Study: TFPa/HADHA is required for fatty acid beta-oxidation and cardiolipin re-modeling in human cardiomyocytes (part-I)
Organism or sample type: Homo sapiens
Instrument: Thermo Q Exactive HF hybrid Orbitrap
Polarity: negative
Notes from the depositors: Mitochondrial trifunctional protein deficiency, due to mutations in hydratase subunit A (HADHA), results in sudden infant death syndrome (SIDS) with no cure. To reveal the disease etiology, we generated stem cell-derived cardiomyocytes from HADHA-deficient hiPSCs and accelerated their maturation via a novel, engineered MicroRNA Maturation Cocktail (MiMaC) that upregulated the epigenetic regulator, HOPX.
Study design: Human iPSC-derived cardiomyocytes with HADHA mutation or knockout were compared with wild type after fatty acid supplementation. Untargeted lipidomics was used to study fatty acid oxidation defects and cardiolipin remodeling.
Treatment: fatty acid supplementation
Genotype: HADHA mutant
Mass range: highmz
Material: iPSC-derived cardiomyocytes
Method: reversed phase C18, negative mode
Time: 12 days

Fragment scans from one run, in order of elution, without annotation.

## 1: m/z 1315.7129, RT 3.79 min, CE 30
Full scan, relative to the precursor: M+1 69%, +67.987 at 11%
• 140.0697 4423
• 304.2368 9999
• 990.1300 5385
• 1104.8705 5229
• 1195.6674 6908

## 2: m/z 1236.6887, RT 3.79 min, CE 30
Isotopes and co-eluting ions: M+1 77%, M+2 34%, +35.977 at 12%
• 87.0075 7143
• 147.0032 1640
• 258.1982 1642
• 290.0876 9999
• 304.2385 7826
• 328.2100 1803
• 366.8161 1462
• 573.6783 1749
• 1151.7015 8315
• 1221.1412 1929
• 1222.3832 1885

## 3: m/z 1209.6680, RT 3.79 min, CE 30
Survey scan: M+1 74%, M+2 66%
• 83.0350 954
• 87.0076 5522
• 90.9583 851
• 113.0237 1155
• 290.0889 9999
• 304.2492 4489
• 312.0699 841
• 336.0930 1139
• 348.0476 1051
• 471.2597 1026
• 594.6352 1136
• 710.2825 1085
• 1151.7167 8329

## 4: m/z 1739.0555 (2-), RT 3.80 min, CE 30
• 81.9112 904
• 83.0122 1039
• 87.0074 4372
• 89.7612 876
• 290.0891 9999
• 304.2320 3933
• 304.2693 1221
• 501.6374 1012
• 594.0066 1079
• 710.3846 1417
• 858.9196 1149
• 952.8920 987
• 1068.3563 998
• 1151.6956 4160
• 1152.7058 4821
• 1536.5162 1119
• 1786.5143 1112
• 2726.7417 1141

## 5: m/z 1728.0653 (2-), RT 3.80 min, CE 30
• 85.5540 3300
• 89.0315 3178
• 139.8743 3803
• 206.4852 3423
• 304.2239 9408
• 304.2652 9999
• 343.7025 3776
• 437.8089 4736
• 2847.9954 4499

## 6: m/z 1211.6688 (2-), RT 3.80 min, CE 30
• 82.2990 2739
• 87.0074 4226
• 91.7383 2854
• 198.0259 2602
• 203.2033 3051
• 290.0872 5629
• 304.2355 9999
• 304.2691 3315
• 1151.6924 4489

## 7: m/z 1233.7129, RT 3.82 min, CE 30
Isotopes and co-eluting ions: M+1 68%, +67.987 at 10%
• 87.0082 3098
• 147.1848 1881
• 290.0868 2964
• 304.2425 9999
• 312.0689 2810
• 710.3893 2783
• 1113.5807 2458
• 1160.6128 2269
• 1173.6791 3161

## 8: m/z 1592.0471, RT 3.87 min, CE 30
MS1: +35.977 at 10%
• 117.1984 1165
• 281.2471 9999
• 303.2327 7065
• 304.2328 6210
• 316.1336 1366
• 350.1129 1318
• 795.5161 8891
• 1457.0856 1332

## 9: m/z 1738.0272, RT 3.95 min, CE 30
• 77.3568 938
• 78.9578 2302
• 132.1782 1243
• 168.1771 1043
• 217.7259 994
• 241.0124 5561
• 255.2334 4704
• 287.7900 1296
• 303.2306 3540
• 633.3402 1139
• 710.6656 1449
• 857.5193 9999

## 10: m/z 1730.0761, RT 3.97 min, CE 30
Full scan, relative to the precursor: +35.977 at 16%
• 76.4287 1533
• 79.6127 1383
• 223.0003 1972
• 241.0112 2927
• 247.4363 1877
• 255.2334 2427
• 304.2408 9999
• 487.5674 1896
• 710.5916 1719
• 857.5085 6694
• 858.5262 3530

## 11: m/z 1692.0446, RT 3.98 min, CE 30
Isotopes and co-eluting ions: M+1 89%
• 152.9946 1511
• 241.0127 5854
• 253.2175 2780
• 255.2321 3510
• 281.2474 2225
• 288.5722 1477
• 303.2351 1463
• 304.2320 8354
• 304.2761 2386
• 304.3214 1457
• 502.1599 1575
• 713.6501 1813
• 833.5165 9032
• 857.5192 9999
• 1138.2686 1338
• 1180.1212 1705

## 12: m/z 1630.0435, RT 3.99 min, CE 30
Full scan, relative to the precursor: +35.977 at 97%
• 83.4254 2279
• 96.6921 2436
• 264.3668 3003
• 304.2303 9345
• 394.7741 2561
• 664.5916 2910
• 857.5203 9999
• 1216.4174 2795
• 1622.5920 3003

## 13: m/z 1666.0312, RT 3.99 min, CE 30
• 102.1610 2605
• 140.5557 2968
• 152.4437 3796
• 304.2575 9999
• 324.1779 3078
• 520.5984 3269
• 528.3671 3025
• 710.6156 3820
• 881.1716 3215
• 1561.2493 2871

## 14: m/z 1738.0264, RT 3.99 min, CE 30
• 102.7512 3066
• 111.8059 3176
• 148.5774 2976
• 239.6472 3484
• 241.0109 3401
• 255.2328 7548
• 304.2299 9999
• 304.2693 6821
• 710.7035 5410
• 857.5226 4987
• 858.5330 4074

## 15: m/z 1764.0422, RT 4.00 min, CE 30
• 80.4104 1954
• 87.6426 2135
• 93.5884 2654
• 111.9082 2202
• 222.4319 2556
• 225.3587 2330
• 303.2340 2593
• 304.2318 9999
• 421.3578 2815
• 582.6179 2885
• 633.2320 3105
• 714.1871 2312
• 884.5397 2588
• 1120.6907 2807

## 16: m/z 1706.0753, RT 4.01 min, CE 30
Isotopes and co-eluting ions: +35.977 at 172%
• 78.9578 1432
• 97.2363 268
• 152.9949 1764
• 156.1590 294
• 158.0201 282
• 163.2348 259
• 168.6382 293
• 222.9993 483
• 230.7562 310
• 231.5608 280
• 241.0116 3337
• 281.2489 5297
• 303.2320 3444
• 304.2448 2002
• 417.2398 550
• 445.6478 297
• 541.5178 327
• 579.2932 352
• 713.7968 566
• 883.5358 9999

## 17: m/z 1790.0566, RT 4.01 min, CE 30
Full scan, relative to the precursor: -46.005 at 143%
• 74.6715 1283
• 78.8300 1038
• 78.9578 5170
• 96.1288 1203
• 152.9952 2187
• 182.0756 1130
• 241.0108 4167
• 281.2482 9999
• 303.2330 2773
• 304.2654 2580
• 346.1504 1179
• 457.4641 1097
• 570.7553 1329
• 710.7032 1522
• 883.5319 6777
• 884.5444 7812

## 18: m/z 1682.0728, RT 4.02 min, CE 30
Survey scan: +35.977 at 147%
• 78.9578 1946
• 90.2122 469
• 105.6168 463
• 112.0097 451
• 149.4081 592
• 152.9954 2068
• 205.7675 491
• 223.0020 666
• 241.0120 3982
• 281.2488 5703
• 303.2329 2646
• 304.2612 2575
• 362.0314 545
• 598.3505 576
• 713.7393 1057
• 883.5333 9999
• 894.0765 553
• 1118.4159 533

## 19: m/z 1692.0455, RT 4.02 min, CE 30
• 70.2626 1407
• 78.9576 1957
• 190.1168 1686
• 208.6016 1562
• 241.0126 2350
• 262.5575 1686
• 281.2491 2519
• 304.2546 9999
• 310.4338 1743
• 713.6970 2573
• 877.1219 1767
• 883.5365 2961
• 1051.9939 1748

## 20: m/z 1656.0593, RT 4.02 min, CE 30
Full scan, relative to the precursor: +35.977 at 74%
• 71.9804 2264
• 72.1378 1916
• 77.8531 1970
• 107.6760 2522
• 124.1157 2448
• 128.2807 2093
• 175.2248 2232
• 186.0056 1977
• 281.2482 4001
• 304.2645 9999
• 330.8288 2228
• 713.5585 4055
• 833.5209 7987
• 1114.6741 2441
• 1376.5751 2805

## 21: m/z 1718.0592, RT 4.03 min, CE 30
• 72.9814 265
• 78.9577 1916
• 91.2570 313
• 98.1697 310
• 145.3239 309
• 151.2795 312
• 152.9947 1150
• 199.4158 328
• 208.7383 279
• 223.0008 1055
• 241.0121 3457
• 253.2169 1510
• 255.2334 661
• 279.2320 571
• 281.2488 4978
• 297.0368 428
• 303.2326 1993
• 304.2323 1363
• 380.1998 293
• 417.2405 1335
• 579.2938 599
• 713.2905 536
• 833.5194 8129
• 883.3520 519
• 883.5338 9999
• 1463.8378 403
• 1604.5293 372

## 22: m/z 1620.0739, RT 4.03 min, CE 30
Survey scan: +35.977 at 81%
• 92.7527 1039
• 281.2482 9999
• 304.2626 4143
• 305.2488 2027
• 329.2521 1758
• 347.5876 1144
• 713.6206 2673
• 797.5306 1963
• 821.5278 2322
• 1069.1050 1394
• 1613.7693 1499

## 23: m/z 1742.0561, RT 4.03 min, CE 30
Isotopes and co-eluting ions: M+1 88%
• 73.3085 2124
• 85.8053 2261
• 89.8441 2469
• 241.0114 3794
• 287.3738 2561
• 303.2352 3425
• 304.2313 9999
• 312.5981 2273
• 342.1479 2224
• 355.0939 2737
• 436.8420 2536
• 710.7164 2671
• 857.5162 4484
• 883.5403 7162
• 937.6935 2481
• 1698.2177 2507

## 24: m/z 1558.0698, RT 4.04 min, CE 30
• 73.0431 982
• 78.0979 773
• 83.1642 841
• 241.0132 1632
• 281.2490 3740
• 303.2328 1499
• 304.2282 1802
• 393.5064 886
• 447.0764 866
• 579.2889 1176
• 675.7433 967
• 883.5300 9999

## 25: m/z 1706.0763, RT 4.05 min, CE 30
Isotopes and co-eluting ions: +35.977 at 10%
• 78.9578 2352
• 96.9681 449
• 100.4184 332
• 116.6393 336
• 152.9949 2269
• 181.5593 342
• 218.9256 333
• 223.0015 725
• 241.0120 4663
• 254.4828 327
• 264.7516 343
• 281.2481 6357
• 281.2802 403
• 282.2529 1431
• 297.0377 607
• 303.2329 3654
• 304.2298 1384
• 304.2682 787
• 417.2425 605
• 513.6588 340
• 579.2966 1478
• 580.3017 581
• 686.2041 420
• 713.8000 509
• 883.5358 9833
• 884.5392 9999
• 1037.5382 386
• 1600.9989 332

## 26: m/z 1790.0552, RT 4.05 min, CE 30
• 78.0927 924
• 78.9576 1717
• 89.7495 925
• 94.8861 1019
• 98.6971 902
• 100.3874 912
• 121.1498 1048
• 164.1883 892
• 188.6644 1101
• 188.6865 1041
• 241.0124 2428
• 281.2498 7182
• 303.2333 4243
• 304.2440 4985
• 417.2398 1620
• 475.9387 1180
• 710.5981 1498
• 883.5341 9999
• 1778.6460 1279

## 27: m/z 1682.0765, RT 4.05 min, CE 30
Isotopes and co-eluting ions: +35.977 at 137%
• 127.0265 1157
• 141.4216 1377
• 241.0111 3051
• 281.2492 8178
• 282.2498 2261
• 303.2341 4997
• 304.2633 4887
• 337.3724 1330
• 351.9400 1383
• 544.6064 1484
• 636.8281 1417
• 713.7021 1734
• 883.5253 9555
• 884.5408 9999
• 1130.2809 1473
• 1243.8529 1489

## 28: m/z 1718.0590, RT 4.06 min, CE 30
• 81.4452 1830
• 244.0246 2612
• 281.2502 4472
• 304.2519 9999
• 323.3224 1959
• 446.0363 1966
• 463.5714 2284
• 710.5980 3054
• 833.5153 2156
• 883.5271 8183
• 1144.0314 2197

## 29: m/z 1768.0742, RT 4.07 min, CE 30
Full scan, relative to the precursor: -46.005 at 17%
• 73.9020 2163
• 108.5496 1564
• 128.0768 1816
• 137.4626 1815
• 156.7842 1855
• 245.2988 2079
• 278.2652 1871
• 281.2495 1787
• 304.2490 9999
• 780.3946 1975
• 883.5283 7651

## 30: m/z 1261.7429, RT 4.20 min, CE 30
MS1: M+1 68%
• 82.0423 1990
• 87.0076 9442
• 290.0881 4438
• 304.2440 9999
• 312.0691 7948
• 695.3080 2347
• 1179.7285 2956
• 1201.7043 7909
